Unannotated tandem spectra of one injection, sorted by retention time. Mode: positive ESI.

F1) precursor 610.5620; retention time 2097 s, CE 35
354.9098   27%
363.9631   24%
513.7286   73%
555.1057   26%
565.3853   16%
587.2293   83%
589.1823   43%
591.7889   79%
593.0540   100%
595.6508   25%

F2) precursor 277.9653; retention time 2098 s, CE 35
136.8327   2%
176.9819   6%
200.9978   3%
232.2034   7%
235.1645   100%
237.0475   83%
248.2515   2%
250.1349   3%
260.0403   11%
262.1616   2%

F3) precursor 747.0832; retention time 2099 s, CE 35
480.4286   78%
499.3279   62%
574.9643   25%
638.9961   18%
684.8115   16%
720.6643   30%
727.7659   21%
728.7711   50%
732.1074   100%
744.6606   45%

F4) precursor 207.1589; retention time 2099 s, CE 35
89.0214   28%
100.8534   2%
119.1093   3%
132.9753   49%
144.9246   33%
151.0204   100%
160.9477   3%
163.0645   3%
165.9601   5%
189.1412   14%

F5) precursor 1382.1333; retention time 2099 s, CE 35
1346.2938   100%

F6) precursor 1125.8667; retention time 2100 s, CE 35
973.2148   89%
1089.5959   100%
1107.3176   27%

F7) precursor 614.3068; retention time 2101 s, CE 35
543.4110   52%
559.8961   61%
561.2319   75%
568.0075   57%
569.5461   52%
570.6394   56%
572.4279   44%
594.0829   52%
596.0885   100%
599.7547   42%

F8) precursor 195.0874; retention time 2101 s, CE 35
89.0442   11%
107.0433   2%
110.1039   3%
133.0626   7%
138.0264   100%
151.1195   8%
153.9155   4%
162.9945   2%
166.7947   3%
177.0602   10%

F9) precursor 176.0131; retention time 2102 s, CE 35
87.9816   4%
104.1221   3%
130.0059   6%
130.9256   4%
133.1158   3%
134.9653   43%
147.9030   16%
158.0704   100%
158.9296   6%
161.1964   4%

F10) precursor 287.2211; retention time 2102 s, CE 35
111.0984   14%
125.0133   18%
174.8602   19%
186.9387   14%
225.0600   26%
230.9455   12%
243.9915   14%
245.9997   100%
259.1498   13%
269.1572   63%

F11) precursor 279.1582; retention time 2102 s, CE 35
149.0384   52%
163.1293   5%
166.9870   50%
204.9240   100%
223.1367   11%
235.9984   4%
237.0112   5%
237.9503   17%
251.2002   11%
261.2672   21%

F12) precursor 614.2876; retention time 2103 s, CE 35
415.1738   16%
533.8901   24%
567.3896   19%
572.7832   100%
577.6471   37%
582.0767   54%
592.3997   67%
595.9084   54%
597.8050   28%
611.4738   17%

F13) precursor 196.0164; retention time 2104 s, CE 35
88.9795   6%
109.9794   4%
133.0009   4%
137.9863   100%
139.0253   19%
151.9315   7%
154.9210   76%
172.7982   3%
177.0512   4%
178.0487   8%

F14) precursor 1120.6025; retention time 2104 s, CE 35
678.2664   42%
778.1604   35%
994.3801   11%
1084.5698   24%
1090.2018   100%

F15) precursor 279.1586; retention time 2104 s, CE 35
148.9922   52%
167.0351   55%
201.0538   10%
204.7858   100%
222.1785   4%
235.1130   6%
237.9379   34%
251.0276   10%
254.9457   5%
261.1052   35%

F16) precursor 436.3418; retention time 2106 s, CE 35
149.0287   4%
279.1494   3%
354.7136   2%
381.9634   3%
390.4239   9%
391.0658   100%
394.8674   2%
417.3534   3%
418.0036   3%
427.1068   2%

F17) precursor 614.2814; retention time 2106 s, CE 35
223.1613   21%
444.0739   15%
512.1730   18%
567.7263   50%
573.2060   31%
586.7712   36%
589.4967   25%
595.5706   100%
596.2424   23%
597.7999   26%

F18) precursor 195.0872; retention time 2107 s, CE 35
89.0895   7%
106.8708   3%
110.0661   6%
133.0810   7%
134.9942   1%
138.0568   100%
151.0427   7%
154.0184   3%
159.0495   2%
177.0940   7%

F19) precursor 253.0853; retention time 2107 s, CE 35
151.0779   68%
176.9775   33%
185.1247   13%
195.1826   32%
197.0709   28%
207.1698   21%
211.9303   16%
225.1287   34%
235.0451   100%
238.1889   19%

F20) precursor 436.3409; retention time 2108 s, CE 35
148.9290   3%
166.9678   2%
332.1679   2%
333.2914   2%
348.9290   2%
390.2862   11%
391.0971   100%
395.3773   3%
418.0748   3%
419.3656   2%

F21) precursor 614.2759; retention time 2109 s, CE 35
322.1752   29%
483.8957   34%
524.0989   31%
526.2455   100%
567.6683   31%
577.9623   33%
585.4899   31%
591.0201   46%
595.9160   87%
596.9855   77%

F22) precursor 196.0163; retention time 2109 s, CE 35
88.9881   4%
133.0648   6%
138.0072   100%
139.1312   17%
151.1224   4%
151.9021   3%
154.9496   73%
172.8295   3%
177.1701   4%
178.0036   7%

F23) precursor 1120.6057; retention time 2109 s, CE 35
434.2384   37%
778.3005   44%
890.4396   63%
1102.5947   100%

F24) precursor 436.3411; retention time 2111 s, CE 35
149.1340   4%
279.1175   1%
330.8810   2%
348.1675   2%
390.9601   100%
395.0459   1%
410.8445   1%
415.8542   2%
418.0619   5%
419.2559   3%

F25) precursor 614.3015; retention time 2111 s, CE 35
499.8798   31%
551.2283   42%
556.0515   44%
567.8061   47%
570.9070   70%
572.9549   38%
578.7085   100%
586.9092   24%
595.7288   79%
597.0604   20%

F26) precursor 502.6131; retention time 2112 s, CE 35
260.0217   15%
349.9143   23%
365.9855   18%
423.3326   36%
457.5247   25%
463.6871   29%
475.3189   22%
482.3452   14%
483.7998   100%
484.9068   79%

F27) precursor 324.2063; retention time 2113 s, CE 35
212.1428   3%
268.1854   100%

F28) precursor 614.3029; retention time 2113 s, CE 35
287.0584   13%
477.9725   6%
494.1917   13%
499.8936   6%
509.9124   7%
568.9877   10%
573.0071   48%
576.9154   34%
586.8432   47%
595.8835   100%

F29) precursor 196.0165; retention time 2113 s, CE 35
110.0984   4%
133.0369   3%
137.9882   100%
139.0233   12%
151.0583   4%
151.9459   4%
154.8361   57%
167.8219   2%
172.9301   3%
178.1957   2%

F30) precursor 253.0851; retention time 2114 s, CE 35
105.1348   12%
151.0718   54%
195.0920   24%
197.1534   23%
207.1779   21%
211.8299   15%
225.2426   42%
232.9196   14%
234.2446   27%
235.0958   100%

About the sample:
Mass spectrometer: LTQ-FT (Thermo Fisher Scientific)
Sample: blank injection
Data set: LC-MS analysis of parsley
